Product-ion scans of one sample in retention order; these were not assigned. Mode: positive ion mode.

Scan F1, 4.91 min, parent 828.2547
strong (>30%): 147.0436 293.1024
medium (5-30%): 195.0273 294.1056 213.0883 148.0467 275.0914 231.1014 317.0657 169.0508
weak (<5%): 187.0749 357.0797 129.0542 257.0803 295.1055 91.0584 196.0325 119.0482 173.0570 239.0717

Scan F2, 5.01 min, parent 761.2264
strong (>30%): 249.0391 147.0436 293.1021
medium (5-30%): 411.0921 317.0607 213.0905 148.0475 469.1335 119.0510 127.0367 250.0432 205.0531 294.1034 631.1450 195.0860
weak (<5%): 412.0947 85.0317 275.0870 83.0423 303.0510 165.1637 301.0692 111.0453 234.0108 180.1064 293.1528 142.0497 213.1577 276.0927 251.0481 304.0660 479.1188 557.1347 197.0824 215.0749 564.2865

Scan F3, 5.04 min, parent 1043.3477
strong (>30%): 259.1073 147.0450 293.1010 427.1497 409.1379 317.0630 260.1082
medium (5-30%): 294.1057 571.1920 589.1984 428.1501 590.2002 933.2620 410.1425 771.2114 213.0931 590.2070 480.1218 872.9944 429.0793 148.0460 479.1192 259.1546 771.2682 873.4840 149.0562 772.2958 269.0857 934.2785 331.0922 185.0929 95.0444 275.0873 386.0717 751.2985 872.4990

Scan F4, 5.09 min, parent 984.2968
strong (>30%): 293.1018 147.0438 185.0437 167.0336
medium (5-30%): 294.1050 275.0909 148.0462 257.0798 213.0909
weak (<5%): 231.1010 455.1541 186.0479 168.0367 169.0484 111.0437 351.0685

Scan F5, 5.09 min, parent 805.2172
strong (>30%): 147.0435 293.1014
medium (5-30%): 167.0339 185.0440 148.0472 294.1043 317.0634 213.0912 231.1023
weak (<5%): 177.0553 111.0428 171.0814 168.0363 165.0529 185.0959 275.0893

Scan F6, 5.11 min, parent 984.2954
strong (>30%): 293.1013 147.0436 275.0910
medium (5-30%): 167.0339 185.0445 294.1046 249.0398 411.0887 317.0647 276.0979 331.0809 168.0349 148.0459 213.0937 177.0547
weak (<5%): 257.0834 309.0957 455.1536 119.0470 186.0445 173.0580 295.1116 111.0401 297.1852 318.0668 163.0573 165.0575 141.0547 107.0482 187.0741 333.0871

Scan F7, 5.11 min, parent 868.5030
strong (>30%): 868.5017 866.4872
medium (5-30%): 865.4783 317.0674 864.4825 293.1005 147.0438
weak (<5%): 866.3534 799.4399 331.0443 111.0501 248.0882 580.6368 102.0520 685.8087 746.1008 174.0987 331.0789 848.3199 148.0531 185.1697 272.1657 247.1853 318.0644 246.1473 640.2788 258.0995 273.0784 269.1790 482.2298 544.1033 598.2145 862.5581 124.1242 383.0837 397.0872

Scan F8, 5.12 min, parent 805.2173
strong (>30%): 147.0435 317.0628 293.0988
medium (5-30%): 148.0464 294.1053 275.0916 111.0452 276.0910 177.0526 185.0432 319.0764 167.0326 149.0571 344.6640 95.0244 802.2519 383.0849 187.0784 331.0851 405.1191 545.9741 502.2078 173.0580 719.9016 84.0783 144.9843 175.0839 226.1533 347.0750 171.0438 641.1924 208.0390 257.0833 289.1724 438.0052 684.9238

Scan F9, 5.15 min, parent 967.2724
strong (>30%): 147.0430 293.1013 317.0638 318.0697 167.0349
medium (5-30%): 335.0757 185.0429 294.1039 331.0785 771.2100 213.0912 801.2192 275.0936 209.0391 215.0708 309.0909 177.0533 459.1114 257.0772 479.1182 288.0914 251.0906 295.0919 493.1298 148.0477 163.0371 129.0547 310.1164 480.1215 333.0926 934.2739 178.0547 319.0664 964.2911 332.0781 965.2925

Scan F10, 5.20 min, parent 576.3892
strong (>30%): 576.3892
medium (5-30%): 147.0427 574.3723 317.0658 558.3792 129.1011 107.0506 559.3860
weak (<5%): 574.2928 86.0978 213.0979 559.2938 167.0369 403.1006 164.1081 264.2046 318.9925 240.1326 294.1176 508.1920 303.0440 494.1265 111.0438 240.0987 262.1563 349.1504 559.1921 280.1685 124.0711 84.0455 284.1933 409.1271 305.0810 560.3855 152.1136 267.0596

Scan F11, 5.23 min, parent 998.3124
strong (>30%): 293.1006 147.0436
medium (5-30%): 317.0634 294.1045 333.0603 148.0452 275.0911 177.0570 163.0602 479.1145 187.0753 213.0909 315.0516 384.1065 231.0992 257.0813 334.0632 289.0735 293.1977 167.0343 295.1051 425.0872 165.0540 111.0429 934.2838 127.0379 456.1585 455.1510 480.1286 185.1042 325.1155 251.0880 222.1166
weak (<5%): 417.0743 441.0714 331.0714

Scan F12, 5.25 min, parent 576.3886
strong (>30%): 576.3879
medium (5-30%): 147.0441 283.1400 574.3741 317.0604 558.3770 221.1327 148.0487 305.0820 177.0554 185.1658 265.1311 179.1213 378.2069 381.1747 401.2418 476.1912 302.1356 444.2144 249.1853 162.0566 113.0347 559.3843 231.1076 258.1471 191.1056 450.1787 505.1766 137.0838 300.1723 245.0936 409.1073 560.2402 134.1017 297.1244
weak (<5%): 207.0853

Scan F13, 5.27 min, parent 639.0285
strong (>30%): 293.1862 456.2447 222.1117 317.0665 185.1274 147.0770 129.1003 157.1350 223.1147 474.2614 130.0509 298.2079 268.1263 147.0456
medium (5-30%): 377.0943 187.1080 86.1004 438.1423 112.0728 163.0354 84.0794 485.2689 590.3456 200.1374 235.1180 414.2220 228.1400 246.1439 426.2551 230.0766 240.1400 462.1505 491.2581 591.3289 173.0885 185.1652

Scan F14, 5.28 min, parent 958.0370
strong (>30%): 317.0638 286.1415
medium (5-30%): 215.0984 470.2233 452.2174 583.3138 147.0444 147.1157 268.1255 479.1223 801.2111 129.1014 950.5372 387.1875 197.0900 293.1092 958.0333 374.2233 601.3076 198.1024 610.7071 298.2066 318.0650 658.3562 187.1429 269.1364 145.0967 214.1178 357.1806 688.3426 533.1296 828.4306 765.9268 173.0885 163.0429 369.1771

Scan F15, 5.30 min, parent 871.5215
strong (>30%): 868.4999 869.5037 871.5280 867.4929
medium (5-30%): 147.0426 293.0968 317.0658 199.1075 479.1115 163.0353 868.4172 820.9380
weak (<5%): 145.0541 163.0571 165.0589 184.1475 331.0782 365.2087 656.3020 644.2095 704.4370 187.0785 250.0486 650.2797 655.2582 141.0703 181.1004 260.1641 336.1970 369.1216 169.0655 539.3276 869.1035 517.2325 311.1833 376.6701

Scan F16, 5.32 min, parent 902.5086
strong (>30%): 902.5103
medium (5-30%): 317.0679 147.0435 293.0984 287.0524 97.0313 900.4896
weak (<5%): 167.0290 339.1453 288.0635 425.1179 900.5619 316.0586 780.7589 412.9645 899.4940 340.1786 353.1876 843.1038 191.0316 728.3711 445.1614 449.1040 479.1161 275.1023 885.3583 272.1557 293.1963 899.3650 771.2249 900.1254 184.0583 260.1149 323.1163 889.9594 167.0496

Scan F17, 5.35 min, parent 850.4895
strong (>30%): 850.4879
weak (<5%): 317.0603 147.0430

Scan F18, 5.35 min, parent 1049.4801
strong (>30%): 1049.4785
medium (5-30%): 147.0426 415.3180
weak (<5%): 293.1003 381.3089 416.3218 129.0520 317.0654 429.2985 1046.5674 213.1645 331.0760 318.1385 411.2859 933.2507 163.1056 273.1246 301.1141 301.0645 737.3941 302.1456 592.3524 724.4513 163.0596 182.1338 294.1051 271.2117 344.1696 417.3355 91.0597 309.1238 661.3079 108.0879 111.0537 255.2139 498.2502

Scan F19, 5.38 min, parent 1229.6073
strong (>30%): 415.3174 433.3279 273.1813 451.3445 291.1939 397.3066
medium (5-30%): 416.3209 398.3114 147.0416 163.0567 293.1040 434.3284 399.3221 317.0731 331.0846 147.0614 933.2551 129.0523 309.1170 274.1866 379.3040 561.3701 292.2032 613.3959 381.3079 255.0948 772.2242 127.0311 479.1029 273.0944 99.0815 417.3291 595.3721 452.3307 579.3892 318.0677

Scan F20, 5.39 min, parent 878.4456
strong (>30%): 878.4446
medium (5-30%): 147.0434 317.0585 293.1018 186.0885 479.1156 539.1806 445.2141 318.0659 863.1635 345.6886 535.2096 213.0840 620.1294 175.0339 457.6893 410.2873 114.0978 787.8201 121.0961 149.1208 189.0951 821.7925 516.7676 428.1461 615.2865 301.0773 605.3542 736.3920 155.0858 341.1454 388.2392 616.0956 185.0917 200.1109 369.1800

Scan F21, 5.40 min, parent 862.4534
strong (>30%): 862.4529
weak (<5%): 293.1036 120.0767 317.0633 221.1212 268.2815 590.3093 348.1322 159.0895 859.4618 358.2413 361.2168 371.2354 331.0781 342.2278 121.0833 435.1481 571.3148 600.2737 600.4735 660.1964 668.2057 671.6589 716.3284 470.6659 504.1457 265.0346 368.6768 505.7140 818.3244 112.0913 132.0814 147.0442 199.9909 267.1331 284.6883

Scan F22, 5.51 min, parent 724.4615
strong (>30%): 724.4616
medium (5-30%): 622.0286 722.4448 147.0428 104.0701 317.0620
weak (<5%): 177.0591 369.1765 84.0837 722.7471 86.0958 155.0840 171.1060 484.8921 293.1056 329.1862 119.0487 187.0375 165.0545 395.1772 397.7011 720.4283 175.0428 242.0990 213.1151 623.0294 136.0754 111.0647 182.1774 433.1827 563.2753 338.1389 455.2027 479.1200 609.3122 102.0941

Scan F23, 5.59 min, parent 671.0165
strong (>30%): 263.1390
medium (5-30%): 129.0995 193.0974 147.0430 264.1400 235.1070 136.0771 373.1736 488.1989 317.0670 244.1267 272.1361 230.0793 120.0813 208.1404 474.2410 263.0990 284.1899 263.0681 186.1235 221.0912 233.1616 587.3199 292.1172 350.2199 172.0725 222.0871 237.1313 369.1926 486.2664 97.0696
weak (<5%): 95.0477 661.3748 205.1222 275.1966 518.2412

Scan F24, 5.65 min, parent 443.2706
strong (>30%): 398.3422
medium (5-30%): 399.3450
weak (<5%): 400.3487 129.0540 85.0283

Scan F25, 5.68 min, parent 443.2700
strong (>30%): 398.3415 399.3447
medium (5-30%): 400.3504
weak (<5%): 129.0536 85.0284

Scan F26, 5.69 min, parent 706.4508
strong (>30%): 706.4506
medium (5-30%): 704.4359

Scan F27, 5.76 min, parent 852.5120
strong (>30%): 852.5118
weak (<5%): 850.4923

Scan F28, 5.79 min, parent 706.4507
strong (>30%): 706.4507
weak (<5%): 705.4240

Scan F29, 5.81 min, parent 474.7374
strong (>30%): 398.3417 399.3463
medium (5-30%): 98.9846 111.0426 164.9946 209.0188 243.0265 227.0312 97.0262 400.3441 83.0508 151.0140 145.0460
weak (<5%): 152.9936 127.0386 167.0085 191.0092 231.0065 249.0132

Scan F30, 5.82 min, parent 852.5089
strong (>30%): 852.5088
weak (<5%): 850.4898

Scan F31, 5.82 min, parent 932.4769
strong (>30%): 317.0650 932.4708
medium (5-30%): 318.0673 479.1180 771.2108 772.2150 480.1235
weak (<5%): 319.0753 786.4164 227.0292 892.5088 773.2054 706.4441

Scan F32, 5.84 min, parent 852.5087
strong (>30%): 852.5092
medium (5-30%): 850.4920
weak (<5%): 189.1264 848.7030 147.0444 706.4575 850.3539

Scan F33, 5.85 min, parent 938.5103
strong (>30%): 938.5090
medium (5-30%): 894.5185 317.0655
weak (<5%): 895.5273 896.5051 318.0684 936.4910 319.0750 189.0773 897.5089 380.3309 479.1223 398.3358 85.0309 230.1107 615.7692 197.0725 935.5449 734.4438 772.2214 481.1231 171.0724 271.2344 285.1225 519.1333 735.4386 133.0632 834.4828 177.0559 345.2031 936.2702 213.1647 320.0780 892.4968 936.0340 141.1057

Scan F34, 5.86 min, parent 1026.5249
strong (>30%): 1026.5248
medium (5-30%): 869.4758 317.0629 147.0627 1007.5927 273.0948 909.7379 633.6347 909.5161 1024.5076 415.3137 1021.5069 126.0590 1020.9957 85.0383 415.3383 507.0674 703.1365 721.3907 629.8865 189.1254 706.4392 813.3724 397.3065 1006.5453 429.1288 744.6079 777.3738 1016.5117 169.1257 398.3332 621.7390 147.0470 851.9491 933.2593 129.0989

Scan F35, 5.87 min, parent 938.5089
strong (>30%): 938.5091
medium (5-30%): 894.5168
weak (<5%): 895.5200 317.0642 398.3375 380.3302 189.0759 318.0660 896.5253 734.4366 129.0523 936.5396 834.4916 935.5509 897.5203 335.1372 399.3433 852.4964

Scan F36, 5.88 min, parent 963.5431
strong (>30%): 963.5426 317.0689
medium (5-30%): 147.0424 297.2396 318.0741 542.1386 961.5275 167.0985 325.1068 226.1652 630.2359 331.0733 480.1179 330.9566 130.0505 287.0529 204.0728 275.0897 801.2136 241.1226 397.2258 803.2211 580.1674 955.6789 961.9572 168.0689 237.2157 277.2224 412.2135 434.1811 820.8522 313.0049 398.3441 428.2725 511.1545 596.3709

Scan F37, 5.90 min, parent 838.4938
strong (>30%): 838.4939
weak (<5%): 809.4533 836.4397 145.0478 208.0086 98.0604 219.1310 317.0671 209.1342 758.1850 107.0511 378.2037 836.3414 489.1667 685.8851 836.1655 189.1757 810.0474 137.0980 147.0555 227.0633 482.1863 198.0927 335.2230 432.2403 293.1055 822.1974 203.0714 110.0633 773.4154 783.4008 83.0514 166.0840 700.3926 533.9983 830.1104

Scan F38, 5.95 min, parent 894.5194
strong (>30%): 894.5204
weak (<5%): 892.5068 147.0442 884.3816 84.0850 182.1160 853.7557 760.3494 623.1582 674.3292 325.1480 471.1775 208.1177 214.1210 253.1880 120.0795 137.0678 722.6575 274.1146 706.3411 723.2831 892.3942 299.0544 634.1359 249.0603 892.6122 141.0727 145.0491 216.1420 537.6345 517.1694 143.1182 331.2246 683.2549 743.6647 129.1113

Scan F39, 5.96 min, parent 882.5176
strong (>30%): 882.5189
medium (5-30%): 230.1128 880.4973
weak (<5%): 115.0841 129.1004 85.0862 136.0739 199.1099 226.1572 795.2831 566.2628 879.3758 297.1079 759.1437 879.2388 175.1299 115.0445 131.0821 481.2962 161.1383 681.3073 350.2050 169.1301 186.1301 543.3666 137.0725 166.0992 352.2110 425.2620 674.2621 778.4373 875.9638 147.0490 603.3303 628.1067 828.4412

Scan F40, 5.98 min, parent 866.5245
strong (>30%): 866.5236
weak (<5%): 864.5066 129.1044 864.3890 695.0774 111.0585 119.0525 317.0598 389.2325 587.2870 127.0432 445.2257 856.1332 632.5344 703.2845 863.3770 389.1907 810.9248 165.0589 203.1706 662.3316 229.1293 478.1604 662.6438 97.0294 245.1408 316.1401 396.1488 752.0382 779.4323 806.8984 211.0190 745.3898 196.1191 458.0373 643.8159

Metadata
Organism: Solanum tuberosum
Instrument: maXis Impact
Treatment: Fries
Material: potato tuber
Strain: Purple Majesty
Method: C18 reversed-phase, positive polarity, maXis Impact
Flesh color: Purple
Data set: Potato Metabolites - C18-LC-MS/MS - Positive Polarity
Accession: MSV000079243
